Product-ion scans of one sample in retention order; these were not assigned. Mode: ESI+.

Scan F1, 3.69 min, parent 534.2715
strong (>30%): 492.250 507.268 492.754 483.744 322.187 492.289 244.126
medium (5-30%): 165.069 498.254 507.818 499.262 334.112 163.048 223.067 324.114 508.262 200.155 342.123 484.257 306.068 406.703 325.086 442.240 436.217 178.048 387.992 169.059 169.130 172.064 434.217 269.008 275.198 355.658 436.293 453.257 178.878

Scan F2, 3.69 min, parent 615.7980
strong (>30%): 492.248 507.254 507.764 492.743 493.254 492.292
medium (5-30%): 200.137 322.194 483.726 498.748 352.106 516.249 166.088 508.242 498.250 301.118 435.268 507.320 509.832 166.054 525.746 445.234 492.855 200.101 498.495 516.758 223.079 483.276 162.078 226.086 436.210 485.008 598.027 152.075 294.103 295.096

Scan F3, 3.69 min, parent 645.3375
strong (>30%): 215.139
medium (5-30%): 216.137 263.139 501.700 537.811 230.128 309.220 464.952 169.100 579.799 261.156 209.128 405.137 242.163 190.066 430.229 564.844 208.085 528.280 577.812 288.125 300.673 528.384 178.105 163.062 329.133 495.034 555.484 575.842 595.283 478.758 500.239 557.664 404.364 508.240 156.006

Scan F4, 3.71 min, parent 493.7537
strong (>30%): 370.703 371.208
medium (5-30%): 435.282 372.211 166.085 314.683 279.155 385.731 385.706 323.219 337.154 361.700 370.745 195.082 148.045 376.720 248.919 371.731 305.164 357.196 460.742 278.151 166.155 164.110 277.849 312.180 208.156 278.176 335.016 377.290 176.128 359.395 152.039 258.017 480.774 193.062

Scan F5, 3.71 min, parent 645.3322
strong (>30%): 215.135
medium (5-30%): 230.132 164.109 491.091 145.070 319.158 152.104 216.155 340.804 323.112 513.325 261.152 451.662 488.174 409.242 165.121 166.088 392.232 492.425 214.856 442.786 245.939 506.594 150.096 164.085 201.997 291.167 392.188 417.051 289.145 408.457 198.082 565.344 585.794 355.162 395.061

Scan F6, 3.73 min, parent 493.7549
strong (>30%): 370.707 371.207 435.267
medium (5-30%): 385.714 314.672 362.197 362.701 395.220 278.143 386.209 297.177 374.715 175.118 322.187 178.049 436.270 194.119 306.140 377.696 394.709 166.087 376.702 395.258 273.118 305.161 436.309 377.193 179.076 163.076 158.997 158.090 301.134 145.054 197.092 341.211 371.706

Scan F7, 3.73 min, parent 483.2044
strong (>30%): 215.140 483.205 480.704 211.155 481.201
medium (5-30%): 476.947 187.105 460.204 474.727 438.683 183.152 188.079 405.167 465.813 412.044 459.234 380.396 399.690 212.167 270.010 412.175 438.871 479.162 252.048 311.082 323.074 464.909 473.698 472.690 188.105 263.140 234.999 280.886 259.042 329.024 358.659

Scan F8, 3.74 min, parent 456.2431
strong (>30%): 216.099 436.281 322.184 435.271 217.100 157.059 199.069 226.081 323.185 244.094 181.060 227.081 187.105 437.285 324.087
medium (5-30%): 428.204 200.072 355.164 175.115 228.073 171.079 341.102 305.162 253.156 324.192 185.060 282.071 270.188 315.175 306.160 191.043 200.140 358.129 155.118 183.112 306.080

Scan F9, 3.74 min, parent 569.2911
strong (>30%): 323.194 287.195 245.193 183.147 288.201
medium (5-30%): 211.142 230.110 166.128 287.246 164.111 353.211 371.217 212.131 230.147 324.196 231.139 241.196 198.115 174.141 194.115 163.984 170.139 169.137 270.143 393.283 159.109 365.137 203.076 199.122 205.100 210.114 252.055 174.110 202.086 513.843 468.245

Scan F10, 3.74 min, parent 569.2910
strong (>30%): 287.198 323.197 288.206 183.149
medium (5-30%): 324.203 230.112 164.109 371.216 245.185 210.109 231.123 241.190 468.258 194.126 174.108 491.726 188.068 221.139 287.245 409.160 183.109 145.057 339.199 443.678 152.108 353.208 390.229 546.306 186.127 215.140 258.125 344.109 212.136 268.162 450.154 182.115

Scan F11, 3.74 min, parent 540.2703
strong (>30%): 355.158 251.140
medium (5-30%): 231.177 145.054 167.118 221.131 356.154 279.138 249.120 288.143 215.138 355.207 425.512 200.141 294.127 318.144 399.160 233.133 168.089 334.116 226.128 174.079 321.165 457.696 396.215 398.182 195.130 228.134 522.931 191.105 376.200 327.167 348.130 434.276 185.200 251.199

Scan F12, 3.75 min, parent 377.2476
strong (>30%): 226.122 355.158
medium (5-30%): 356.169 198.124 338.132 171.111 197.131 258.106 227.120 339.168 225.122 253.172 147.111 356.197 230.112 183.116 167.087 323.034 229.154 171.138 240.098 198.056 270.201 355.236 177.102 355.310 283.141 340.170 182.132 348.029 368.137 310.136 315.164 357.173 175.124 338.165

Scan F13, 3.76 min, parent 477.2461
strong (>30%): 435.229 435.275 435.747 237.089 412.057 322.197
medium (5-30%): 253.171 441.225 358.658 471.697 450.239 255.098 166.090 192.069 295.047 322.109 462.674 182.983 415.121 393.313 454.672 352.681 209.073 361.700 426.721 358.700 228.088 236.862 244.087 410.161 395.020 429.400 436.799 239.020 338.790 389.085

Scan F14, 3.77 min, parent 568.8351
strong (>30%): 287.197 230.114 245.190
medium (5-30%): 226.119 323.200 323.216 231.122 389.221 459.183 198.130 338.150 444.196 468.227 468.185 183.150 210.164 405.184 322.184 411.188 216.123 288.259 288.195 380.161 200.150 217.135 457.216 450.168 212.126 438.879 205.094 208.072 293.211 158.083 180.104 371.251 156.107

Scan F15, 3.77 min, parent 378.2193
strong (>30%): 226.118 355.164
medium (5-30%): 198.125 357.174 171.113 356.170 258.110 227.125 327.167 338.122 243.147 241.081 243.164 228.122 240.093 294.148 201.130 328.163 230.121 284.704 268.165
weak (<5%): 337.168 335.152 339.161 312.163 338.187 308.085 336.153 310.143 212.096 150.058 245.033 358.179 252.088 302.089 250.137

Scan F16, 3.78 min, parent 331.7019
strong (>30%): 322.188 288.202 253.164 166.087 200.140 155.119 305.158 175.117
medium (5-30%): 183.113 183.133 323.188 289.211 270.193 263.138 237.165 271.174 280.179 171.116 254.175 241.139 206.136 157.114 182.158 199.192 211.125 209.172 279.180 288.137 262.158 314.680 258.139 306.169 185.103 158.094
weak (<5%): 201.146 227.176

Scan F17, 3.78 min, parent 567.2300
strong (>30%): 459.192 230.109 405.173 459.687 252.038 468.193 245.112 468.699 459.245 411.674
medium (5-30%): 250.042 411.190 344.104 405.676 444.173 287.194 417.692 231.117 253.071 445.220 221.127 408.225 496.269 406.179 444.684 270.051 344.125 287.234 345.650 230.142 440.240 322.178 416.292 411.162 477.715 215.135

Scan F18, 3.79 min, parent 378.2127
strong (>30%): 226.120 355.162
medium (5-30%): 198.124 258.110 356.164 227.120 340.165 199.127 171.114 337.189 252.041 370.212 338.135 362.121 241.071 241.048 197.993 240.094 167.081 241.124 285.194 310.158 358.170 281.044 339.162 201.124 283.140 153.101 338.061
weak (<5%): 317.131 358.663 155.118 214.080 353.116 368.221 211.114

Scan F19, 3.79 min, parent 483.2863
strong (>30%): 215.139
medium (5-30%): 183.152 368.065 396.198 341.699 347.082 211.141 344.130 337.194 216.148 256.131 405.680 465.749 411.677 269.185 341.415 422.403 318.093 394.870 426.208 154.992 209.011 252.052 284.123 229.118 438.299 159.092 362.118 435.382 180.131 193.120 250.977 339.389 425.217 481.217 352.650

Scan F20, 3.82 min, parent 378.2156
strong (>30%): 226.118 355.160
medium (5-30%): 171.114 198.125 356.169 258.108 227.121 327.162 357.161 339.161 337.181 338.129 153.107 241.076 229.125 209.026 340.151 369.203 231.177 201.125 167.087 168.930 209.086 181.096 328.184 230.114
weak (<5%): 241.109 199.131 243.166 315.116 248.084 357.229 310.143 198.023 357.198 372.246

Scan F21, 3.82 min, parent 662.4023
strong (>30%): 662.394 200.135 515.338
medium (5-30%): 230.115 183.147 167.117 228.141 155.115 355.099 325.112 337.209 176.093 271.052 227.169 363.668 231.150 305.157 480.122 251.023 358.658 211.146 252.167 263.138 258.029 324.150 526.168 300.216 148.076 360.359 437.901 451.397 656.867 176.119 301.146 310.195 418.060

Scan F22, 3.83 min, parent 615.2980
strong (>30%): 492.250 492.747 507.256 507.751
medium (5-30%): 493.252 322.187 498.246 483.753 435.261 508.246 498.751 548.354 165.070 155.117 181.058 516.759 436.227 294.108 445.233 489.740 483.247 499.252 244.090 516.254 484.224 508.747 352.117 145.067 253.168 508.297 175.115 193.062 450.243 179.084 525.756 217.099

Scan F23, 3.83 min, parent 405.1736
strong (>30%): 276.097 226.072 250.023 201.039 282.070 381.083 234.039 154.990 194.122 212.080 173.000 215.048 252.054 290.096 169.010 165.011 183.022 197.041 213.088 172.016 228.045 320.356
medium (5-30%): 168.020 298.137 174.025 357.119 394.076 194.182 297.023 382.214 183.123 271.039 223.009 213.029 328.129

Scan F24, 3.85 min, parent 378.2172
strong (>30%): 226.118 355.161
medium (5-30%): 198.123 258.110 327.169 356.165 227.124 171.111 231.170 201.124 230.111 357.169 310.138 338.129 292.133
weak (<5%): 243.140 338.169 195.076 183.111 241.081 337.158 241.106 268.175 340.155 153.102 240.107 212.098 372.203 357.212

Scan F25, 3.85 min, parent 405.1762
strong (>30%): 276.100 381.082 317.122 250.027 290.095 194.117 277.095 195.025 169.008 242.086 252.042 226.075 197.045 225.068
medium (5-30%): 234.031 245.116 198.134 184.994 201.017 226.129 394.129 326.126 382.089 269.040 196.006 168.081 154.993 331.078 235.051 169.093 152.980 278.018 383.130

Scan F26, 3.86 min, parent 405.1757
strong (>30%): 276.097 381.083 290.095 169.004 250.026 194.123 252.040 326.125 226.074 207.026 183.108 242.094 195.021
medium (5-30%): 197.041 212.075 241.089 317.116 291.105 255.036 154.993 157.988 198.031 185.000 209.038 194.034 156.007 282.083 153.994 227.049 155.974 179.024 223.036 184.022 298.047 205.007

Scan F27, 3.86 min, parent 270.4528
strong (>30%): 252.046
medium (5-30%): 169.016 212.083 226.075 224.018 154.969 218.073 222.025 165.968 157.002 194.111 154.994 241.091 158.025 234.087 166.126 197.018 268.081 178.147 228.030 232.027 225.082 161.030 212.044 158.064 224.050 230.016 244.123 220.999

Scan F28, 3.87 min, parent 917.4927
strong (>30%): 585.326 355.163 226.122 454.224 586.333
medium (5-30%): 174.075 455.236 279.134 633.291 198.122 221.130 732.359 229.924 426.231 195.082 603.266 356.173 504.260 221.151 156.066 213.089 227.934 280.148 505.263 702.369 231.183 437.235 568.306 864.492 226.172 298.009 327.182 179.093 249.125 487.242 167.084

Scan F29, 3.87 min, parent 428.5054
strong (>30%): 358.661 346.794 423.687 323.856 357.114 399.210 166.088 197.002 271.035 368.831 155.119 209.989 262.091 307.032 215.107 220.104 332.760 185.097 405.168 359.066 203.144 408.180 172.997 201.049 391.058 158.986 309.778 319.135 411.687 426.842

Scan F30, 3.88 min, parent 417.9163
strong (>30%): 369.243 329.214 230.149 270.181 311.206 405.733 208.156 353.220
medium (5-30%): 233.130 256.179 261.127 183.151 318.806 341.262 392.252 222.180 414.298 406.238 330.227 337.212 327.201 369.280 185.167 195.112 234.223 254.162 343.225 279.085 389.905 175.118 275.146 187.074 316.952 348.196 208.181

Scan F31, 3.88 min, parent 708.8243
strong (>30%): 205.097 188.071 415.234 146.063 211.145
medium (5-30%): 159.092 442.191 189.077 192.104 179.125 416.244 160.093 183.151 541.235 212.146 415.310 706.368 246.130 655.284 700.349 210.118 588.767 209.129 483.689 203.109 339.196 516.743 443.200 541.287 582.718 167.081 498.733 191.119 348.161 267.104 154.051

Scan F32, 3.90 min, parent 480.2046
strong (>30%): 480.200 358.662 215.138 412.052 471.699 350.147 270.013 436.230 322.189 471.211 435.723 435.269
medium (5-30%): 462.689 166.086 472.191 359.163 224.013 463.188 216.110 414.672 280.991 428.182 366.059 414.172 389.156 195.982 255.108 436.277 384.061 413.060 397.668 398.661 183.145 453.684 196.019 200.136

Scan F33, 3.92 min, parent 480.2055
strong (>30%): 480.204 412.056 358.659 215.138 471.691 435.731 472.193 350.142 435.272 428.174 322.184 359.159
medium (5-30%): 224.014 270.021 350.661 436.255 397.663 454.175 428.674 341.144 405.664 462.687 280.991 471.739 155.973 451.729 463.199 394.040 414.170 401.307 462.205 363.653 184.022 453.693 298.017 376.043

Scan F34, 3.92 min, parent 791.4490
strong (>30%): 791.440
medium (5-30%): 244.092 181.061 644.368 357.177 157.062 166.051 305.158 199.076 662.395 155.119 245.097 645.383 226.081 626.356 339.160 154.052
weak (<5%): 774.412 774.477 645.341 183.113 773.475 662.450 209.171 311.166 504.329 253.026 773.429 646.387 663.387 366.246 357.237 306.170 452.247 175.128 329.173

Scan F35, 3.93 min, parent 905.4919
strong (>30%): 905.488
medium (5-30%): 157.060 171.078 244.094 199.072 216.097 181.061 209.054 471.224 185.058 153.067 236.060 758.408
weak (<5%): 227.067 167.047 358.132 226.083 254.079 740.397 359.139 662.399 194.057 183.077 584.313 443.247 244.135 889.439 228.132 282.075 324.081 154.065 183.109 217.111 222.045 166.061 322.138

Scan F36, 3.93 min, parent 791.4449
strong (>30%): 791.450
medium (5-30%): 357.176 244.090 181.060 644.369 157.061 662.390 199.077 626.353 645.383
weak (<5%): 339.163 253.167 366.258 435.274 156.069 774.451 183.116 155.083 424.241 154.062 153.069 155.134 180.080 182.065 200.076 305.180 773.452 775.426 329.199 514.710 247.985 531.357 322.172 358.199 311.171 460.073

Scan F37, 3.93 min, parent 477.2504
strong (>30%): 435.228 435.267 435.734 322.190
medium (5-30%): 450.232 441.716 358.657 361.703 426.718 334.106 294.108 336.697 164.066 436.247 376.696 362.191 166.092 207.075 237.089 350.150 459.239 192.069 162.060 210.078 370.706 353.177 377.207 471.709 401.287 441.218 323.190 471.215 417.723 219.079 183.112 270.018

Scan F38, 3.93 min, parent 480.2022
strong (>30%): 435.729 358.667 350.653 215.139 350.150 412.045 436.233 471.695 270.019 435.312 305.166 426.720 280.983
medium (5-30%): 397.659 428.173 322.186 294.110 471.208 341.140 435.245 359.163 298.012 450.731 359.196 342.145 244.091 362.203 323.192 166.090 224.008 377.209 366.058 195.073 454.179 460.237 463.183

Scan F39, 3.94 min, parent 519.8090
strong (>30%): 185.165 213.158
medium (5-30%): 385.218 413.736 435.268 155.082 186.168 492.248 270.181 322.185 159.117 356.192 214.165 414.225 470.281 187.114 244.099 263.148 379.670 338.101 226.083 385.721 414.752 188.068 423.174
weak (<5%): 300.192 166.085 209.056 342.205 398.747 199.077 445.255 396.221 448.299 181.061 492.752

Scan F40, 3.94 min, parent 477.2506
strong (>30%): 435.227 435.267 435.731 322.188
medium (5-30%): 450.234 459.234 436.234 417.707 450.733 432.719 426.718 361.690 237.089 323.193 166.087 436.279 433.219 164.068 362.187 246.101 426.226 441.237 370.703 305.161 337.199 212.091 353.181 336.692 207.076 376.702 339.183 280.995 304.088 294.110 195.085 385.701

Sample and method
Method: Bruker compact qTOF, 90% methanol
Run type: medium control
Medium: 10% cheese curd agar
Extract: acetonitrile
Title: 20200311 Pseudomonas psychrophila sp JB418 MS2
Keywords: Pseudomonas psychrophila
